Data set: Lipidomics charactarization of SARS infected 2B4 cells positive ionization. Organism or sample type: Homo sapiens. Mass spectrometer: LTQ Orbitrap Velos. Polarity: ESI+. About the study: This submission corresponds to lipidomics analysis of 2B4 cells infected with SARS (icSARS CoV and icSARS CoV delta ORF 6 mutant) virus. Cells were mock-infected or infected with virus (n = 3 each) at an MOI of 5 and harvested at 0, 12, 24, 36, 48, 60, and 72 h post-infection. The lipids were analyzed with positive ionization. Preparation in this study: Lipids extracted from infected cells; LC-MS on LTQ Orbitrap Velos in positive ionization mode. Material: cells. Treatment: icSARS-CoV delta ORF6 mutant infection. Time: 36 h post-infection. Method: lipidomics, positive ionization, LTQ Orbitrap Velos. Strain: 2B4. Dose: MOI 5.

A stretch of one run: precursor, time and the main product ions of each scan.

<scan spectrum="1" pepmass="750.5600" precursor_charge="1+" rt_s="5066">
<moz>364.230 390.252 387.361 732.700 361.289 392.329 707.508 609.665 359.301 365.357</moz>
<rel_int>100.0 51.1 38.4 18.8 13.5 11.6 11.5 9.3 5.2 5.2</rel_int>
</scan>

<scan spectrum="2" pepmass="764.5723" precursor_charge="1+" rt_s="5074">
<moz>623.577 746.411 493.541 184.095 378.337 747.544 521.420 579.671 519.612 387.379</moz>
<rel_int>100.0 34.9 23.0 19.8 19.6 18.1 16.3 13.9 12.2 11.9</rel_int>
</scan>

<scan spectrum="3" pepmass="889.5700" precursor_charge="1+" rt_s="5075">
<moz>629.550 758.544 282.965 505.350 872.848 607.706 772.681 628.733 606.721 871.847</moz>
<rel_int>100.0 58.4 40.4 35.0 22.3 20.1 18.2 17.3 16.5 15.2</rel_int>
</scan>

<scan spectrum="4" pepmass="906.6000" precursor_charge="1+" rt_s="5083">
<moz>821.685 646.655 605.633 889.942 633.606 606.672 607.671 649.652 569.601 283.250</moz>
<rel_int>100.0 47.5 40.0 29.6 25.2 23.1 20.0 13.0 12.7 12.4</rel_int>
</scan>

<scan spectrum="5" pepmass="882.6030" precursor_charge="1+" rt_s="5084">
<moz>622.557 599.643 287.098 600.640 795.633 623.628 283.043 580.670 864.733 621.540</moz>
<rel_int>100.0 57.6 42.5 28.4 27.0 26.0 25.5 25.2 24.7 24.1</rel_int>
</scan>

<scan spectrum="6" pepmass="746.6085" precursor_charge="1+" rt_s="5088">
<moz>605.596 184.016 703.518 704.595 729.660 728.788</moz>
<rel_int>100.0 84.5 20.8 3.3 2.9 2.5</rel_int>
</scan>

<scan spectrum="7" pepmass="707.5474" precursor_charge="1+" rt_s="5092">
<moz>184.045 592.380 689.649 185.102 583.609 580.477 579.437 587.828 697.729 399.203</moz>
<rel_int>100.0 20.4 17.0 13.5 8.7 8.1 6.0 5.6 5.4 5.3</rel_int>
</scan>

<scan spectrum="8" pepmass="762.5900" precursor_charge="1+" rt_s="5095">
<moz>184.010 577.520 185.046 186.017 744.890 378.349 745.813 621.806 605.539 719.467</moz>
<rel_int>100.0 31.8 15.2 8.8 5.7 5.1 4.8 3.7 2.6 2.5</rel_int>
</scan>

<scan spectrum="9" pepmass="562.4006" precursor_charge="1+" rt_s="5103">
<moz>544.828 425.869 418.687 545.432 353.155 527.356 526.472 516.556 404.259 263.252</moz>
<rel_int>100.0 24.7 20.5 20.1 18.2 16.2 14.7 14.0 13.5 13.1</rel_int>
</scan>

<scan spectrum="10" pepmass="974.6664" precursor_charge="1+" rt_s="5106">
<moz>655.658 627.632 843.585 956.635 889.599 957.693 714.663 479.756 675.503 789.319</moz>
<rel_int>100.0 44.4 35.4 28.0 26.3 25.9 23.2 21.5 21.2 19.5</rel_int>
</scan>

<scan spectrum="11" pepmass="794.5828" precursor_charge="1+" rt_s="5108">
<moz>653.586 523.556 549.576 184.075 521.535 735.605 535.530 776.477 495.490 457.425</moz>
<rel_int>100.0 74.2 46.3 44.5 39.6 36.9 26.4 20.3 19.0 14.2</rel_int>
</scan>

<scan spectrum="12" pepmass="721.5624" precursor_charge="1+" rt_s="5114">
<moz>595.352 184.132 606.352 704.583 661.493 703.776 580.792 185.067 571.805 709.753</moz>
<rel_int>100.0 71.8 60.7 31.1 18.4 17.5 12.9 11.4 9.6 8.7</rel_int>
</scan>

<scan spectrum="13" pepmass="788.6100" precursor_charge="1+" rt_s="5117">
<moz>183.987 603.645 745.560 771.602 729.548 647.576 770.553 730.605 184.976 605.423</moz>
<rel_int>100.0 42.8 9.4 9.4 6.5 6.3 5.2 4.6 3.8 3.6</rel_int>
</scan>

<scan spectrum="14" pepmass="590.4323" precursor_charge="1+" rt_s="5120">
<moz>573.473 572.657 530.417 574.297 265.289 375.920 255.246 534.459 560.556 447.258</moz>
<rel_int>100.0 28.1 6.9 5.3 4.9 4.7 4.6 4.4 3.9 3.8</rel_int>
</scan>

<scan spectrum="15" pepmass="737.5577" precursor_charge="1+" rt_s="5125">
<moz>737.564 263.241 719.594 663.533 601.475 475.432 677.637 303.271 613.591 301.240</moz>
<rel_int>100.0 99.1 50.1 46.9 28.1 27.7 21.5 20.9 18.5 13.6</rel_int>
</scan>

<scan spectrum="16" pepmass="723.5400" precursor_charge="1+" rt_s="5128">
<moz>599.610 597.387 706.537 664.544 625.598 663.563 249.281 577.598 365.247 364.299</moz>
<rel_int>100.0 14.4 14.1 13.7 12.9 11.1 11.1 10.4 9.1 8.7</rel_int>
</scan>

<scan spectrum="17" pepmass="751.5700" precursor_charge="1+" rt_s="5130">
<moz>391.312 364.321 365.324 733.806 388.356 387.305 390.333 627.631 277.289 610.765</moz>
<rel_int>100.0 70.7 70.3 60.3 35.5 32.5 31.8 27.7 25.6 17.2</rel_int>
</scan>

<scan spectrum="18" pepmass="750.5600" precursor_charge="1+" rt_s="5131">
<moz>364.229 390.371 387.298 732.591 392.283 361.312 365.380 707.635 609.579 359.294</moz>
<rel_int>100.0 82.5 50.6 45.8 40.7 14.9 12.1 12.0 10.0 8.9</rel_int>
</scan>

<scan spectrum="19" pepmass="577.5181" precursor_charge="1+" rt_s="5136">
<moz>265.232 239.179 321.293 503.538 247.236 237.261 569.045 135.140 151.083 165.118</moz>
<rel_int>100.0 46.5 35.3 22.7 21.2 10.2 10.2 9.6 7.8 7.5</rel_int>
</scan>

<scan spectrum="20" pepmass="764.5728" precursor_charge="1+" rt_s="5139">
<moz>623.564 493.549 705.628 579.506 378.275 666.583 747.803 746.609 729.512 624.769</moz>
<rel_int>100.0 27.3 15.8 12.2 11.8 10.7 9.0 8.3 6.5 6.2</rel_int>
</scan>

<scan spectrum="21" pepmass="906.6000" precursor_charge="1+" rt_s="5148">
<moz>821.723 607.707 605.638 645.563 819.705 775.855 551.402 578.356 747.596 283.065</moz>
<rel_int>100.0 31.2 14.9 13.9 11.3 8.7 8.6 8.3 7.3 7.1</rel_int>
</scan>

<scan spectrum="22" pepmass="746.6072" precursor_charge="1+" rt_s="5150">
<moz>605.615 184.013 703.506 704.509 623.618 729.729 728.074 508.519 737.608 607.096</moz>
<rel_int>100.0 98.5 32.4 9.6 5.0 4.9 4.4 4.0 3.6 3.5</rel_int>
</scan>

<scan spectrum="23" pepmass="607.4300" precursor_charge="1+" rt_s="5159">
<moz>551.325 265.222 495.364 267.324 532.641 589.528 598.692 268.255 590.551 552.335</moz>
<rel_int>100.0 17.9 12.2 12.0 11.3 9.4 7.3 7.0 6.3 5.5</rel_int>
</scan>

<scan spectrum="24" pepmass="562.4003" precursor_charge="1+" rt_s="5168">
<moz>544.456 545.198 547.417 280.209 432.338 515.681 238.158 552.937 527.425 281.257</moz>
<rel_int>100.0 49.0 26.2 14.2 13.7 12.7 12.6 12.1 11.1 10.9</rel_int>
</scan>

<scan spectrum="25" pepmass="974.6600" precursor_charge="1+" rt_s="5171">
<moz>655.814 703.774 889.754 627.638 843.538 673.732 838.598 675.719 774.500 892.979</moz>
<rel_int>100.0 51.1 46.4 38.0 32.8 27.6 26.3 24.8 22.9 16.7</rel_int>
</scan>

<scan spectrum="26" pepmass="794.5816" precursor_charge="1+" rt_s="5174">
<moz>523.594 735.576 184.016 653.663 777.662 521.512 549.578 495.505 537.595 459.368</moz>
<rel_int>100.0 95.1 72.6 58.2 48.5 46.1 42.3 31.3 27.9 22.5</rel_int>
</scan>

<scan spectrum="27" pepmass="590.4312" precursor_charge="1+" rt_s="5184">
<moz>573.399 572.357 530.381 555.550 447.398 467.277 503.289 340.336 516.840 265.179</moz>
<rel_int>100.0 24.0 18.6 8.0 5.2 4.6 3.9 3.6 3.5 3.5</rel_int>
</scan>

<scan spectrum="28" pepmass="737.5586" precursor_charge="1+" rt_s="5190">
<moz>263.177 719.384 720.477 601.539 475.349 663.539 473.326 613.563 580.559 491.445</moz>
<rel_int>100.0 41.2 26.7 25.3 21.6 17.6 16.6 14.9 10.0 10.0</rel_int>
</scan>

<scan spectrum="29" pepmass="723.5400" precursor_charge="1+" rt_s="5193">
<moz>599.639 597.414 364.296 664.574 577.530 365.396 681.554 608.443 706.645 471.278</moz>
<rel_int>100.0 19.4 16.8 13.7 12.9 12.3 10.4 9.7 9.6 9.2</rel_int>
</scan>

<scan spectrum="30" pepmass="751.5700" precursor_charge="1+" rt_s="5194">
<moz>364.295 391.210 365.308 390.447 733.623 610.554 387.400 627.677 392.313 388.412</moz>
<rel_int>100.0 84.3 75.4 70.8 42.6 41.3 39.5 37.8 31.0 29.3</rel_int>
</scan>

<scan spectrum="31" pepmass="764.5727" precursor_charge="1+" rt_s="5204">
<moz>623.646 746.695 184.008 579.648 493.493 507.487 721.639 705.080 747.694 378.274</moz>
<rel_int>100.0 48.5 38.7 34.8 26.7 24.6 24.5 22.4 18.1 16.5</rel_int>
</scan>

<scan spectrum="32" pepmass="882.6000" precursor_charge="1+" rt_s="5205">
<moz>622.612 283.085 599.646 623.547 864.915 600.556 625.593 795.704 287.018 553.677</moz>
<rel_int>100.0 54.8 53.3 52.1 51.8 37.3 31.8 28.6 25.8 23.8</rel_int>
</scan>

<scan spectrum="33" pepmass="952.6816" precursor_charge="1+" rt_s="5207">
<moz>867.577 920.021 607.861 653.572 869.179 348.085 935.482 821.492 534.101 575.662</moz>
<rel_int>100.0 32.4 20.4 19.4 19.3 17.1 16.5 14.2 14.2 13.3</rel_int>
</scan>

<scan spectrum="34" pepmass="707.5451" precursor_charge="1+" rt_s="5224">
<moz>184.010 689.524 185.065 581.473 592.471 561.786 609.524 583.684 651.389 619.536</moz>
<rel_int>100.0 18.8 17.7 11.2 10.6 8.1 7.4 6.9 5.7 5.5</rel_int>
</scan>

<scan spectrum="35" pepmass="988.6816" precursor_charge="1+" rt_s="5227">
<moz>903.610 869.689 717.842 605.942 687.650 954.115 906.747 498.227 641.526 627.598</moz>
<rel_int>100.0 77.6 73.0 63.0 57.0 48.4 46.9 46.6 45.7 45.0</rel_int>
</scan>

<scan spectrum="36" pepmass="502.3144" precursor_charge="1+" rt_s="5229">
<moz>485.344 361.354 484.359 446.182 415.361 387.423 486.125 264.242 428.451 438.393</moz>
<rel_int>100.0 16.3 11.3 6.7 6.3 5.5 5.4 4.8 3.7 3.0</rel_int>
</scan>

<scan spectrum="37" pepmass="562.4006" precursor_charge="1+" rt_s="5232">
<moz>544.458 545.529 380.437 426.010 280.312 210.082 435.509 296.256 437.358 234.174</moz>
<rel_int>100.0 36.5 15.7 15.5 14.5 12.2 11.0 10.5 9.4 8.2</rel_int>
</scan>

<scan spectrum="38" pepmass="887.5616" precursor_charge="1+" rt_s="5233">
<moz>627.585 283.027 605.633 603.555 645.631 628.256 869.295 626.669 509.437 535.630</moz>
<rel_int>100.0 95.9 43.3 4.5 4.0 3.6 3.6 3.0 2.6 2.5</rel_int>
</scan>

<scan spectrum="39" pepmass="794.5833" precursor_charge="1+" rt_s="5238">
<moz>523.543 653.562 184.033 549.580 735.501 794.584 537.642 521.538 457.264 551.627</moz>
<rel_int>100.0 97.6 67.1 53.3 48.7 47.8 26.5 25.7 25.3 21.4</rel_int>
</scan>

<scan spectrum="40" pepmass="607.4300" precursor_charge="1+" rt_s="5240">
<moz>551.431 265.228 266.321 267.295 598.635 589.518 321.383 495.270 322.376 550.739</moz>
<rel_int>100.0 27.1 21.7 20.3 10.6 10.1 9.3 9.3 7.5 6.4</rel_int>
</scan>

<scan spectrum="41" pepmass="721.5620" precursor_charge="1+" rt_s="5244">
<moz>606.385 595.418 184.055 661.418 597.679 185.018 704.573 596.402 703.873 581.439</moz>
<rel_int>100.0 87.9 80.3 38.5 30.3 27.1 21.7 20.5 17.0 12.7</rel_int>
</scan>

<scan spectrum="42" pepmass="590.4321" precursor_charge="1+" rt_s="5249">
<moz>573.480 572.541 530.827 253.197 581.403 488.266 334.211 514.784 255.322 339.225</moz>
<rel_int>100.0 14.3 11.2 3.8 3.6 3.4 3.4 3.0 3.0 2.3</rel_int>
</scan>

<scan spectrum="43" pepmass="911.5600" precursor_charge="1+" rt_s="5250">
<moz>651.567 283.050 629.653 650.832 649.656 669.657 652.433 627.512 286.967 509.163</moz>
<rel_int>100.0 30.0 17.2 10.9 6.2 5.6 4.4 2.8 2.2 2.1</rel_int>
</scan>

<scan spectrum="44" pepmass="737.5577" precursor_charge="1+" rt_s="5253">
<moz>263.225 664.655 663.561 601.506 637.050 602.825 185.131 519.353 625.715 695.599</moz>
<rel_int>100.0 30.0 27.3 26.2 20.7 18.0 14.5 12.9 12.7 11.5</rel_int>
</scan>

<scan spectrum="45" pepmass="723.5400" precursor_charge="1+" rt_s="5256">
<moz>599.526 365.349 625.614 705.566 249.277 664.624 577.575 600.456 364.310 674.266</moz>
<rel_int>100.0 22.2 21.0 19.3 15.7 14.3 11.4 11.0 10.3 10.2</rel_int>
</scan>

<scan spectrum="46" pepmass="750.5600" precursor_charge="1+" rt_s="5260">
<moz>364.376 390.293 732.553 387.284 361.331 392.397 609.601 266.323 626.589 707.724</moz>
<rel_int>100.0 69.5 43.0 39.3 25.1 18.7 18.4 13.9 13.2 11.7</rel_int>
</scan>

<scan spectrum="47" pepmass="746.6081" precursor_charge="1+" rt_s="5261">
<moz>183.999 605.593 703.561 728.785 704.476 729.640 623.577 184.956 606.506 661.604</moz>
<rel_int>100.0 86.8 20.6 7.7 5.5 5.2 3.3 2.8 2.2 2.0</rel_int>
</scan>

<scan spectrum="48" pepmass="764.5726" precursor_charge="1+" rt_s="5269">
<moz>623.543 378.276 746.682 493.406 705.512 663.444 579.793 184.166 721.564 747.362</moz>
<rel_int>100.0 48.1 44.1 37.9 27.1 23.8 23.4 16.5 11.4 11.0</rel_int>
</scan>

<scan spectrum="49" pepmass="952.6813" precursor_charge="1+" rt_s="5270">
<moz>867.548 633.643 653.782 935.892 385.421 346.166 922.972 605.750 765.457 679.831</moz>
<rel_int>100.0 23.8 18.6 17.9 16.6 16.5 16.4 16.3 12.5 11.5</rel_int>
</scan>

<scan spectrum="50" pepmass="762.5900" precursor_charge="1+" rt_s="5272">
<moz>184.032 577.658 185.093 744.744 378.281 186.015 745.632 385.258 310.789 496.496</moz>
<rel_int>100.0 42.6 16.6 13.0 12.6 10.0 8.9 6.2 5.7 5.0</rel_int>
</scan>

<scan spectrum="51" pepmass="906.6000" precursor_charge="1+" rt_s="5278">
<moz>821.600 646.694 605.671 888.672 889.647 607.690 579.516 834.684 654.791 665.415</moz>
<rel_int>100.0 24.8 23.1 11.2 11.0 10.7 8.7 6.1 5.7 5.5</rel_int>
</scan>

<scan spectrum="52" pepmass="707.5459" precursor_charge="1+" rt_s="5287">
<moz>184.035 185.091 689.594 592.433 690.754 606.666 451.818 267.261 603.456 584.593</moz>
<rel_int>100.0 24.4 14.8 14.7 14.6 6.0 5.7 5.5 5.4 4.7</rel_int>
</scan>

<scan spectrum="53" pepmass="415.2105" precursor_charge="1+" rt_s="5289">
<moz>119.007 295.114 397.232 277.156 247.201 133.068 127.059 91.117 116.989 259.188</moz>
<rel_int>100.0 31.7 14.3 8.8 5.2 4.9 4.1 4.0 2.9 2.8</rel_int>
</scan>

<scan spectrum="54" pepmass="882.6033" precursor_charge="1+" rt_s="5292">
<moz>622.454 600.617 797.638 625.638 283.054 599.461 286.990 623.554 795.567 580.621</moz>
<rel_int>100.0 33.1 22.9 22.5 21.4 19.4 18.3 14.6 13.4 11.4</rel_int>
</scan>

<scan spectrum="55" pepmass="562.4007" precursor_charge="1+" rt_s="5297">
<moz>545.457 544.564 526.468 499.376 280.333 485.548 468.384 461.365 384.306 527.415</moz>
<rel_int>100.0 99.4 47.5 38.0 36.5 36.4 34.5 32.1 29.0 28.3</rel_int>
</scan>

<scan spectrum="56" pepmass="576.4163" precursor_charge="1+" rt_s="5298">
<moz>559.550 558.465 475.295 339.681 340.398 266.285 314.334 237.201 265.250 530.669</moz>
<rel_int>100.0 93.9 65.1 59.1 56.0 52.1 43.3 39.6 37.4 25.2</rel_int>
</scan>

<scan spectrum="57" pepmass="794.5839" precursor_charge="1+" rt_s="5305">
<moz>523.580 184.049 653.615 521.557 549.535 777.713 735.722 509.454 457.297 535.570</moz>
<rel_int>100.0 69.1 58.3 45.9 40.9 35.3 33.8 16.4 15.3 14.4</rel_int>
</scan>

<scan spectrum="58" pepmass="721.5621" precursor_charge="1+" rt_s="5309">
<moz>595.340 606.478 184.084 704.631 703.829 661.611 597.672 184.922 469.281 592.482</moz>
<rel_int>100.0 60.4 55.0 21.7 20.6 19.0 13.4 7.3 7.0 6.0</rel_int>
</scan>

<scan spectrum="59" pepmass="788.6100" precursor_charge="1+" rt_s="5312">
<moz>184.036 603.580 729.559 770.591 647.623 745.553 771.616 185.074 607.507 730.624</moz>
<rel_int>100.0 51.2 13.3 8.1 7.3 6.0 5.4 5.3 2.6 2.3</rel_int>
</scan>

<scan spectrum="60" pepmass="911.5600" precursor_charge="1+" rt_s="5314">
<moz>651.588 283.014 650.606 629.647 649.637 287.055 627.639 893.604 631.464 628.614</moz>
<rel_int>100.0 27.5 13.1 12.2 7.0 4.5 3.5 2.4 2.2 2.1</rel_int>
</scan>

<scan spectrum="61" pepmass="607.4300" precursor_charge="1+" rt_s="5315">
<moz>551.348 266.203 267.253 268.298 598.725 149.086 322.275 495.341 323.383 589.648</moz>
<rel_int>100.0 29.9 27.5 10.3 8.9 7.3 5.7 5.5 5.4 5.0</rel_int>
</scan>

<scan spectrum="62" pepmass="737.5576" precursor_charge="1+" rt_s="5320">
<moz>263.330 720.203 601.551 475.312 613.769 663.427 608.665 623.547 554.557 285.282</moz>
<rel_int>100.0 26.6 21.0 19.4 16.3 15.7 13.7 11.4 10.0 9.5</rel_int>
</scan>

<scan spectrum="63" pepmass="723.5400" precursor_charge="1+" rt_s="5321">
<moz>599.549 705.696 365.367 706.522 625.593 664.716 364.298 608.673 359.325 597.332</moz>
<rel_int>100.0 18.7 13.7 13.6 12.7 12.4 12.3 8.9 7.3 5.7</rel_int>
</scan>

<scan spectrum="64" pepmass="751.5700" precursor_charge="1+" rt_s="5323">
<moz>365.296 364.314 390.236 627.649 733.556 391.292 388.341 387.316 393.299 267.269</moz>
<rel_int>100.0 72.5 66.9 65.4 63.4 62.7 45.4 41.5 36.0 20.8</rel_int>
</scan>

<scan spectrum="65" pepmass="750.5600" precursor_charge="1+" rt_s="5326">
<moz>364.318 390.242 387.281 732.572 392.349 361.346 609.656 359.296 365.328 733.536</moz>
<rel_int>100.0 74.8 51.1 50.5 36.2 26.9 22.1 12.2 12.1 11.4</rel_int>
</scan>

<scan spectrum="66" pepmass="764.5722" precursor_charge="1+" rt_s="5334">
<moz>623.588 378.329 493.573 579.667 184.054 705.540 547.361 387.235 522.797 507.540</moz>
<rel_int>100.0 25.5 24.9 24.4 21.8 19.6 11.0 10.9 9.6 8.9</rel_int>
</scan>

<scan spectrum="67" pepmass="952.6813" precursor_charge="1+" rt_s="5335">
<moz>867.717 605.445 935.889 624.508 525.321 879.422 633.864 934.415 568.544 917.999</moz>
<rel_int>100.0 81.5 40.2 39.2 34.8 32.8 28.7 28.5 26.8 26.6</rel_int>
</scan>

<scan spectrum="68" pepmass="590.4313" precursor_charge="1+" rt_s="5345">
<moz>573.502 572.688 530.410 447.426 503.563 255.194 205.181 445.367 458.406 459.929</moz>
<rel_int>100.0 25.2 14.7 8.6 6.7 6.5 5.1 4.9 4.2 4.1</rel_int>
</scan>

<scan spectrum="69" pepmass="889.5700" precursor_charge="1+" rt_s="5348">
<moz>629.628 505.390 282.964 758.599 872.755 772.556 628.703 871.458 788.641 604.663</moz>
<rel_int>100.0 79.3 72.8 63.7 38.9 38.4 32.5 31.0 28.0 25.6</rel_int>
</scan>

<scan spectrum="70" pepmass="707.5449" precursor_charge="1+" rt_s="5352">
<moz>184.019 185.099 592.489 689.819 609.620 606.584 581.510 690.834 672.156 561.586</moz>
<rel_int>100.0 30.2 18.8 15.3 13.0 10.7 9.6 8.4 6.7 6.6</rel_int>
</scan>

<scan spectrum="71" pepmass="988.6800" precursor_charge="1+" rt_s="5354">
<moz>689.733 903.569 857.721 627.463 915.935 558.963 852.837 949.448 287.283 332.333</moz>
<rel_int>100.0 88.9 50.4 47.2 30.1 24.0 21.9 21.3 20.3 19.7</rel_int>
</scan>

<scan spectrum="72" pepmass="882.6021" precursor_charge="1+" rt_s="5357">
<moz>622.580 286.952 599.459 600.537 625.529 795.593 283.040 626.664 864.675 697.305</moz>
<rel_int>100.0 68.3 50.5 37.7 32.4 28.9 27.4 23.7 19.2 18.6</rel_int>
</scan>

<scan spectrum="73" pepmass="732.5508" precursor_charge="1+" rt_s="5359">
<moz>184.028 591.615 714.227 715.612 393.384 714.919 609.690</moz>
<rel_int>100.0 15.9 7.3 6.0 4.3 3.0 2.9</rel_int>
</scan>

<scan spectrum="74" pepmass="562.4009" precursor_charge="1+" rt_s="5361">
<moz>544.431 545.636 553.971 553.080 506.464 255.305 554.672 299.110 279.245 510.924</moz>
<rel_int>100.0 52.6 39.8 30.9 28.6 28.1 24.3 24.0 23.7 20.5</rel_int>
</scan>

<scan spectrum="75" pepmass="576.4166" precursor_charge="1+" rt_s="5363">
<moz>558.437 475.436 340.351 559.607 266.223 339.185 516.530 391.316 303.337 311.160</moz>
<rel_int>100.0 71.3 52.8 50.0 46.6 41.2 34.2 31.6 30.5 30.1</rel_int>
</scan>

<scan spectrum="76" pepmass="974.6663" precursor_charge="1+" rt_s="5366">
<moz>655.609 956.916 627.670 698.714 915.553 843.565 770.943 702.785 675.878 838.932</moz>
<rel_int>100.0 45.1 44.3 34.9 32.8 30.8 30.3 23.9 22.5 22.4</rel_int>
</scan>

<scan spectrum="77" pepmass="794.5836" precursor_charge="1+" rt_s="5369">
<moz>653.643 523.488 184.009 735.543 521.476 549.600 495.518 537.432 535.500 459.310</moz>
<rel_int>100.0 97.6 67.2 52.6 50.2 46.5 21.2 20.5 19.4 19.1</rel_int>
</scan>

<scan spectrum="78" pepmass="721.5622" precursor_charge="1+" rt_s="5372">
<moz>595.350 606.381 184.024 703.667 704.571 597.645 661.580 611.677 713.841 185.141</moz>
<rel_int>100.0 79.2 32.8 31.2 17.8 16.9 10.3 9.5 9.2 6.3</rel_int>
</scan>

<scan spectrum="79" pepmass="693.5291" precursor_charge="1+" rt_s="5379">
<moz>675.643 269.825 628.045 676.612 637.535 685.138 669.018 539.841 385.946 569.551</moz>
<rel_int>100.0 56.4 35.4 28.9 28.0 25.8 23.3 21.3 20.0 18.2</rel_int>
</scan>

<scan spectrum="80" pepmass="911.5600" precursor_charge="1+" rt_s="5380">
<moz>651.594 283.001 629.591 650.675 669.692 627.538 649.561 265.038</moz>
<rel_int>100.0 37.1 16.2 11.9 4.4 4.2 3.2 2.4</rel_int>
</scan>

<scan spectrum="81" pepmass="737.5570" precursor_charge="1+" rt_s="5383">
<moz>263.226 719.365 601.686 720.250 596.598 184.146 602.864 663.609 475.311 701.826</moz>
<rel_int>100.0 33.3 26.2 24.1 22.2 20.5 17.3 17.0 16.7 15.6</rel_int>
</scan>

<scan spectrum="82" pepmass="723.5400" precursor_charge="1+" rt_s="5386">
<moz>599.593 664.602 365.363 705.798 577.655 600.668 597.495 706.524 603.747 249.287</moz>
<rel_int>100.0 12.6 11.0 8.9 8.6 8.2 8.2 7.4 5.6 5.5</rel_int>
</scan>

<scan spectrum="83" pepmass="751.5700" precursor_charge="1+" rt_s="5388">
<moz>733.596 390.313 391.357 364.325 365.359 627.608 362.330 743.370 734.268 387.366</moz>
<rel_int>100.0 80.4 79.5 79.0 70.5 58.2 56.6 39.9 32.0 30.9</rel_int>
</scan>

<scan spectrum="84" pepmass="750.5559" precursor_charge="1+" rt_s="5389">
<moz>364.261 390.254 732.610 387.345 392.362 609.731 707.775 659.900 365.310 389.438</moz>
<rel_int>100.0 87.9 51.8 41.7 27.1 15.3 11.3 8.7 8.5 8.4</rel_int>
</scan>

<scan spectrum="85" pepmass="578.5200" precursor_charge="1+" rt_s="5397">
<moz>265.194 266.266 240.256 239.252 322.301 247.260 504.588 561.575 137.150 321.368</moz>
<rel_int>100.0 97.8 44.8 40.5 36.2 31.7 28.8 28.2 24.1 17.7</rel_int>
</scan>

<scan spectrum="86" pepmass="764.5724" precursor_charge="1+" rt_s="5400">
<moz>623.534 184.007 521.463 378.432 746.714 721.729 493.545 747.523 705.625 577.623</moz>
<rel_int>100.0 36.2 35.8 26.1 22.9 16.7 11.0 9.9 9.1 8.7</rel_int>
</scan>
